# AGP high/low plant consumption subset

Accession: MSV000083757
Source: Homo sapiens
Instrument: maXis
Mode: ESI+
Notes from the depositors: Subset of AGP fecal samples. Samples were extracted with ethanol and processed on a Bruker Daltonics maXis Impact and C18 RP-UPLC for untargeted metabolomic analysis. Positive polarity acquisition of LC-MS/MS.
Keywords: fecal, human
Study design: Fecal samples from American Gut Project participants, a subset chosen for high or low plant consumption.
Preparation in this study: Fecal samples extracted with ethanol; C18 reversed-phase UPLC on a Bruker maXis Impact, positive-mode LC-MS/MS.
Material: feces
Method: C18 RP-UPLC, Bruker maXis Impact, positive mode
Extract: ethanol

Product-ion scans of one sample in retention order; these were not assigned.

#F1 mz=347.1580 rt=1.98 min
strong (>30%): 347.1595
medium (5-30%): 88.0753 104.0633 116.0670 122.0521 185.1096 185.1700 188.0708 210.0455 217.1609 230.0715 242.0671 244.0716 255.2157 256.8894 259.9724 272.8671 302.2255

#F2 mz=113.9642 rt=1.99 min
strong (>30%): 90.9462 113.9640
medium (5-30%): 108.9522

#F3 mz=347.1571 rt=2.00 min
strong (>30%): 347.1567
medium (5-30%): 130.0690 134.0765 137.0578 147.0383 160.0417 165.0897 166.0921 178.9211 184.0591 189.0947 288.0232 291.0632 291.1901 299.0843 328.1443 329.2337 345.1814

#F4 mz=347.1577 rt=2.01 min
strong (>30%): 347.1598
medium (5-30%): 84.0825 95.0858 102.0549 138.0773 144.1042 147.0389 149.0698 202.0437 208.0746 210.0390 237.0987 285.0734 293.2090 299.0523 322.0495 328.0528 328.1133

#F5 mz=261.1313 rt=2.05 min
strong (>30%): 261.1291
medium (5-30%): 108.0543 164.9877 168.9946 170.9902 172.0598 180.0797 190.1482 201.0628 205.0051 214.0760 215.0658 217.0712 229.0432 235.1061 237.0867 248.0540 259.1121

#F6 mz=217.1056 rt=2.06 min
strong (>30%): 217.1070
medium (5-30%): 84.9617 87.9846 99.0431 128.0757 129.9825 147.9949 151.9440 160.1152 192.9822 213.9696

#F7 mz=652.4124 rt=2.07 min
strong (>30%): 89.0613 133.0884 177.1133 635.3856 652.4092
medium (5-30%): 164.0723 175.1014 182.0832 221.1326 237.1287 265.1630 286.0736 309.1836 327.1994 392.2028 399.2555 616.6416 636.3904

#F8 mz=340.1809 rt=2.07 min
strong (>30%): 340.1797
medium (5-30%): 84.9634 98.0965 106.0650 130.0912 133.0821 137.0726 140.0692 175.1098 186.9356 208.0534 210.1239 273.0091 299.8498 323.1042 331.2247 333.1736 338.1753

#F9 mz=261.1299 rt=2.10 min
strong (>30%): 261.1301
medium (5-30%): 113.9752 129.0449 130.0680 151.9870 166.9800 180.0779 192.0305 201.0588 201.0911 204.0655 207.0705 225.0534 233.0297 238.0598 243.0802 244.0728 255.9119

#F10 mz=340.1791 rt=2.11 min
strong (>30%): 340.1791
medium (5-30%): 89.0581 118.0671 122.0664 144.0876 147.0812 167.0732 175.0982 200.9886 218.0851 237.0632 249.0830 260.8757 277.0974 279.9713 289.1221 315.1459 335.3072

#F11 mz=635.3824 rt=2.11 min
strong (>30%): 89.0601 133.0872 177.1119
medium (5-30%): 87.0431 93.9246 117.0969 131.0692 190.0509 213.0257 219.1297 234.9903 237.1298 267.0491 268.0710 327.1296 446.2921 519.0814 567.2883

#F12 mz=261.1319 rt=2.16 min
strong (>30%): 261.1333
medium (5-30%): 121.0856 187.0045 189.0492 198.0316 203.0582 225.0415 229.0416 233.8812 236.0486 236.7346 237.9052 255.0397 259.1201

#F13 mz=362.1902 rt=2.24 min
strong (>30%): 362.1938
medium (5-30%): 89.0588 133.0843 177.1117 360.1751
weak (<5%): 142.0918 144.0833 158.0644 166.0932 210.1175 231.0751 245.0646 252.8478 303.1249 318.1499 343.1360 344.1165 344.1638

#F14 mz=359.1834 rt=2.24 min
strong (>30%): 89.0604 359.1810
medium (5-30%): 114.0549 121.0727 124.0774 133.1039 162.0794 163.0254 166.0951 180.0775 187.0789 199.1273 207.1129 217.1078 233.0694 313.1386 321.1240 357.1917

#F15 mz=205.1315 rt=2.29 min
strong (>30%): 205.1346
medium (5-30%): 103.0075 107.0477 119.0061 126.0874 128.9534 153.0392 159.0914 163.1109 170.9933 176.1115 181.0940 184.0940 186.1389 188.9252
weak (<5%): 177.0593 189.1091

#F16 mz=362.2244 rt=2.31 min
strong (>30%): 89.0598 133.0877
medium (5-30%): 80.0561 102.0688 124.0790 131.0695 146.0947 155.0990 177.1131 262.8622 300.1226 359.6839 360.1178 362.2256
weak (<5%): 149.0779 154.0834 343.1191 360.1470

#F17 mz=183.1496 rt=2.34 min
strong (>30%): 97.9701 156.1409 183.1523
medium (5-30%): 81.0368 81.1098 113.9629 114.9460 131.9757 136.9517 141.9589 153.9986 157.1483 159.0085 159.9718 161.0984 179.9898 180.0760
weak (<5%): 177.9780

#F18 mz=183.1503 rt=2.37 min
strong (>30%): 97.9682 113.9653 131.9742 141.9601 156.1367 177.9834 183.1490
medium (5-30%): 85.0680 89.9421 93.0701 113.0756 115.1106 115.9794 119.0871 126.9701 129.9847 139.0532 159.9705

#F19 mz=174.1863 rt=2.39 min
strong (>30%): 174.1844
medium (5-30%): 88.0130 130.0640
weak (<5%): 127.9731 141.9599 145.1004 149.9432 151.9404 157.0735 172.0798

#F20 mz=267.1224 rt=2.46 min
strong (>30%): 267.1205
medium (5-30%): 98.9771 112.0794 121.1113 133.0661 137.0297 145.0171 148.0793 166.0867 187.0920 187.1513 204.0877 221.1224 222.2061 229.0195 230.0665 247.0921 253.2107

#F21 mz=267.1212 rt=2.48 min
strong (>30%): 267.1198
medium (5-30%): 91.0462 95.0865 115.0565 118.0653 121.0684 121.0954 136.1038 138.0934 169.1312 171.1212 177.0558 182.0717 192.0622 205.0806 223.1990 236.0348 249.1161

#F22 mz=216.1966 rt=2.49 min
strong (>30%): 198.1844 216.1945
medium (5-30%): 86.0623 100.0752 120.0787 121.1012 131.0499 144.0730 151.0257 152.0687 155.0605 155.9788 166.0824 190.8125 198.0854 200.8707 212.0345 213.8533

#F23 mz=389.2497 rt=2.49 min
strong (>30%): 389.2506
medium (5-30%): 124.0787 133.0655 149.0208 170.0910 194.0536 197.0638 235.0964 344.2086 387.1817 387.2386
weak (<5%): 81.0330 141.0611 209.1600 231.1766 270.1999 276.1442 387.1308

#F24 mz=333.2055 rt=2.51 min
strong (>30%): 121.0309 137.0927 160.0749 177.1324 182.0717 203.0843 210.0611 211.0737 249.0873 253.0857 267.1032 277.0898 295.0999 296.0998 297.1980
medium (5-30%): 96.0474 181.0973 186.0937

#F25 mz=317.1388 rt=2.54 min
strong (>30%): 133.0658 161.0597 281.1169
medium (5-30%): 107.0491 131.0526 134.0667 135.0811 145.0659 148.0756 162.0616 166.0864 187.0753 194.0816 205.0882 224.0843 263.1052 272.9653 282.1183

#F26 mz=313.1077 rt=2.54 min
strong (>30%): 211.0756 295.0955
medium (5-30%): 125.0806 138.9854 145.0634 154.0834 180.0977 194.1066 207.0829 231.0872 247.0744 249.0900 253.0829 254.0911 267.1007 268.1045 277.0828 297.1015

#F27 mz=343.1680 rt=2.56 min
strong (>30%): 343.1662
medium (5-30%): 341.1504 341.1892
weak (<5%): 91.0572 93.0713 135.0841 137.0641 141.0713 151.0835 196.0787 215.0772 249.2337 266.0831 267.0518 305.1808 325.1601 325.2355 341.2467

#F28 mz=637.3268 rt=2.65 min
strong (>30%): 343.1656 344.1742 637.3252
medium (5-30%): 136.0777 210.1076 225.1381 269.1310 270.1380 271.1459 283.1459 284.1502 285.1630 329.1519 345.1806 469.2621
weak (<5%): 89.0611 211.1250 346.1788

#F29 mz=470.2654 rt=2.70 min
strong (>30%): 345.1821 470.2654
medium (5-30%): 166.0880 180.1010 197.1082 211.1262 271.1449 285.1599 344.1758 346.1835 468.2487
weak (<5%): 83.0861 124.0780 198.1169 212.1277 225.1397 272.1502 303.1669

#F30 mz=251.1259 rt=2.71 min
strong (>30%): 251.1239
medium (5-30%): 81.0350 120.0802 151.0725 166.0893 173.1041 191.1036 198.1133 209.0813 211.0898 212.9814 230.1909 234.1165
weak (<5%): 194.0332

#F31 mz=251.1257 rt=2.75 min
strong (>30%): 166.0839 251.1248
medium (5-30%): 82.0777 95.0899 105.0709 108.0815 118.0851 120.0830 121.0835 121.1056 169.1269 173.0976 189.0111 193.0741 204.1027 230.8737 231.1137 232.0702

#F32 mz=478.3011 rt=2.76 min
strong (>30%): 380.3307 478.2969
medium (5-30%): 89.0597 381.3354 382.3468 398.3434 400.3586
weak (<5%): 209.1089 399.3392 476.3003

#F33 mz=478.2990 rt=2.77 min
strong (>30%): 380.3315 381.3331 398.3434 478.2973
medium (5-30%): 382.3459 399.3414 400.3521

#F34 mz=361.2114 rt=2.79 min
strong (>30%): 236.1285
medium (5-30%): 83.0865 109.0667 126.0900 134.0979 148.1136 158.0995 176.1062 194.1158 218.1176 219.1045 234.1107 237.1304 359.2380 361.2077
weak (<5%): 133.0861 297.1312 342.1933

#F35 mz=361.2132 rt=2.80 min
strong (>30%): 176.1069 236.1273
medium (5-30%): 83.0868 95.0853 99.0818 122.1049 126.0911 134.0988 143.0841 144.0789 218.1175 236.1722 237.1318 243.0930 273.1596 359.1606 359.1891 359.2437

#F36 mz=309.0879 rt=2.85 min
strong (>30%): 205.0756 206.0832 263.0813 309.0866
medium (5-30%): 177.0575 180.0821 190.0695 203.0601 204.0652 208.0754 216.0697 234.0774 235.0887 264.0880 281.0955 282.0952 290.2148 291.0716

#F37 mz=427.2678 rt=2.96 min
strong (>30%): 427.2672
medium (5-30%): 120.0846 124.0829 128.0667 131.0867 136.1153 137.0567 173.1338 225.1394 301.1906 303.1756 409.2592 424.2851 425.2216 425.2824 425.3016
weak (<5%): 81.0645 161.1330

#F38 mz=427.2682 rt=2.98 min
strong (>30%): 427.2664
medium (5-30%): 107.0856 128.0732 133.1057 285.1620 299.1951 408.2870 425.2550 425.2849
weak (<5%): 83.0875 144.0918 156.1041 173.1364 213.1411 226.0876 259.1799 303.1699 381.1468

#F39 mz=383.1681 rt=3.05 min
strong (>30%): 321.1667 381.1884 383.1656
medium (5-30%): 121.1011 145.1006 161.1319 261.1410 322.1724 323.1455 363.3006 381.3166
weak (<5%): 79.0538 117.0711 121.0666

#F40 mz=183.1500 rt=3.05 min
strong (>30%): 156.1365 183.1534
medium (5-30%): 81.0692 85.0677 97.9687 111.9651 123.1145 124.9435 131.9707 141.9538 147.1161 157.1040 157.1374 159.0939 179.9837
weak (<5%): 178.2095

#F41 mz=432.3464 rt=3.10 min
strong (>30%): 414.3359
medium (5-30%): 112.0753 415.3420 432.3462
weak (<5%): 161.1331

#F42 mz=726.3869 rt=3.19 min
strong (>30%): 343.1661 344.1764 416.1962 541.2816 726.3822
medium (5-30%): 145.1052 150.0941 263.1169 277.2167 309.1243 314.1642 342.1602 345.1741 417.1982 599.2822 601.2963 723.4529 724.3669

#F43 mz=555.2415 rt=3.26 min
strong (>30%): 553.2611 555.2413
medium (5-30%): 119.0869 131.0864 145.1011 173.1313 493.2410 495.2202
weak (<5%): 91.0554 107.0844 115.0539 117.0688 315.1537 373.1965 494.2447 496.2270 552.2602 552.3658

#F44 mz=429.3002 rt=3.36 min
strong (>30%): 133.0664 429.2980
medium (5-30%): 81.0717 99.0812 109.1008 119.0868 135.1190 147.1209 151.1506 174.1081 201.1299 209.1315 210.1429 211.1136 255.1709 286.1922 411.2870 413.3069

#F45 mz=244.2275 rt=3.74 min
strong (>30%): 227.1946 244.2253
medium (5-30%): 81.0719 85.1015 109.1002 110.0729 121.0990 123.1217 130.0724 136.1190 147.1181 156.1351 171.0341 183.1739 197.1785 201.1674 226.0434 233.1265

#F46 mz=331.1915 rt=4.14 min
strong (>30%): 183.0782 215.1064 225.1319 285.1852 286.1864 312.2852 313.1818 331.1941
medium (5-30%): 95.0877 173.0619 187.0783 191.1093 197.0951 203.1066 217.1229 229.1221 243.1423 304.2065

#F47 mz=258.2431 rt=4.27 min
strong (>30%): 230.2479 258.2429
medium (5-30%): 240.2308
weak (<5%): 231.2515 241.2316

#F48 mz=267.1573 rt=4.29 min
strong (>30%): 81.0717 267.1540
medium (5-30%): 86.0621 109.1027 110.0716 115.0775 124.0731 133.0707 147.0810 189.0081 238.9122 242.0874 247.2371

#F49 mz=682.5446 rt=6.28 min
strong (>30%): 311.2939 682.5452
medium (5-30%): 89.0596 133.0847 312.2975 508.5101 509.5129 637.4869
weak (<5%): 117.0922 638.4857

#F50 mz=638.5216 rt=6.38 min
strong (>30%): 311.2974 638.5176
medium (5-30%): 87.0470 89.0601 237.0736 312.2991 593.4653

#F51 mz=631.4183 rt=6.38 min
strong (>30%): 629.4233 631.4207
medium (5-30%): 156.0992 200.0920 568.4221
weak (<5%): 131.0695 312.3039 629.6405

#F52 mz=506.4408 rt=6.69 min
strong (>30%): 311.2947
medium (5-30%): 93.0765 119.0742 132.9964 141.1258 161.0672 169.0768 192.1090 245.1164 266.0105 283.2614 285.2693 312.3002 324.9502 348.3380 410.3951 447.1070 506.4378

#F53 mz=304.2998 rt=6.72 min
strong (>30%): 304.3015
medium (5-30%): 80.0522 81.0340 85.1002 135.0802 245.2447
weak (<5%): 95.0417 111.1216 125.1028 132.0851 133.0996 141.0599 175.1472 211.2021 275.2568 302.2551 302.3110

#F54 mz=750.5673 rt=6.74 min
strong (>30%): 302.2855 339.3268 750.5674
medium (5-30%): 80.0505 126.0207 303.2896 320.2966 340.3286 362.3057 363.3113 466.2982 748.5447
weak (<5%): 89.0606 300.2666

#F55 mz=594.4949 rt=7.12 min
strong (>30%): 339.3264
medium (5-30%): 340.3290 577.4736

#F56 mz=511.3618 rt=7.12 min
strong (>30%): 511.3594
medium (5-30%): 142.0270
weak (<5%): 97.1029 135.1187 139.0736 140.9631 146.1085 161.1337 183.1927 198.0976 268.2771 303.3013 313.3034 369.3603 392.3120 433.3527 464.2874 508.3223

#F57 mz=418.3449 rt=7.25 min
strong (>30%): 177.0909
medium (5-30%): 121.0646 135.0422 137.0625 138.0680 149.0979 150.0669 151.0955 175.0762 178.0960 311.2953 400.3349 416.3717 418.3398
weak (<5%): 133.0898 135.1192 217.1220 312.3008

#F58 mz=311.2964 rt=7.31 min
strong (>30%): 84.0819 85.1042 116.0593 158.1126 171.0901 179.1037 198.2124 227.1748 228.1468 309.2586
medium (5-30%): 139.1485 213.1674 291.2180 295.2468 305.6836

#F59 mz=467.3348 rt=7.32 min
strong (>30%): 467.3328
medium (5-30%): 98.9850 252.2765 270.2781 452.4510 453.4509
weak (<5%): 83.0880 95.0879 135.1183 200.1982 201.2038 203.1811 228.2325 240.2314 263.2804 337.9605 434.4208 465.2841

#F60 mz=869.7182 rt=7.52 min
strong (>30%): 98.9848
medium (5-30%): 116.9951 267.1729 435.3608
weak (<5%): 436.3663
